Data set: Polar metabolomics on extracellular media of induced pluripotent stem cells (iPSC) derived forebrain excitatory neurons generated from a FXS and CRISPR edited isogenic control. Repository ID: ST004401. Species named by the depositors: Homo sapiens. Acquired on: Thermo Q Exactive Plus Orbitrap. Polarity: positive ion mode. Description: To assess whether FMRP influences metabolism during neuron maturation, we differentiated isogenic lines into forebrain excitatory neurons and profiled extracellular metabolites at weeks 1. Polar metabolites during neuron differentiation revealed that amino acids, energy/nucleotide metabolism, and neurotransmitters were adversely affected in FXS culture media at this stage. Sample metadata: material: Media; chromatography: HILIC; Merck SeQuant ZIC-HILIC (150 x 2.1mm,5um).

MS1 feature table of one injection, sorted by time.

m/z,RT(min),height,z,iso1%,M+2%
156.981,10.49,4.7e4,-,-,-
242.907,10.49,3.1e4,-,-,-
212.033,10.49,2.6e4,-,-,-
203.956,10.49,2.2e4,-,-,-
147.077,10.49,2.1e4,-,-,-
442.147,10.52,3.8e5,1,23,-
295.094,10.52,1.5e5,1,27,-
122.007,10.52,8.2e4,-,-,-
195.974,10.52,4.8e4,-,-,-
122.067,10.52,3.8e4,-,-,-
160.097,10.52,3.6e4,-,-,-
171.138,10.52,3.3e4,-,-,-
257.930,10.52,3.2e4,-,-,-
313.104,10.52,3.1e4,-,-,-
183.113,10.52,2.9e4,-,-,-
284.889,10.52,2.6e4,-,-,-
154.050,10.52,2.6e4,-,-,-
203.184,10.52,2.6e4,-,-,-
84.056,10.52,2.5e4,-,-,-
164.082,10.52,2.3e4,-,-,-
464.129,10.54,1.4e5,1,27,-
223.955,10.54,7.9e4,-,-,-
105.104,10.54,6.1e4,-,-,-
283.165,10.54,2.8e4,-,-,-
149.060,10.54,2.8e4,-,-,-
182.081,10.54,2.5e4,-,-,-
142.948,10.57,2.6e5,-,-,-
262.907,10.57,6.9e4,-,-,-
175.144,10.57,2.9e4,-,-,-
201.984,10.57,2.8e4,-,-,-
176.924,10.57,2.3e4,-,-,-
186.944,10.59,6.6e4,-,-,-
198.906,10.59,4.1e4,-,-,-
181.031,10.59,3.2e4,-,-,-
112.040,10.59,2.3e4,-,-,-
222.921,10.62,5.3e4,-,-,-
263.146,10.62,3.7e4,-,-,-
324.148,10.62,2.8e4,-,-,-
167.093,10.62,2.7e4,-,-,-
470.144,10.62,2.7e4,-,-,-
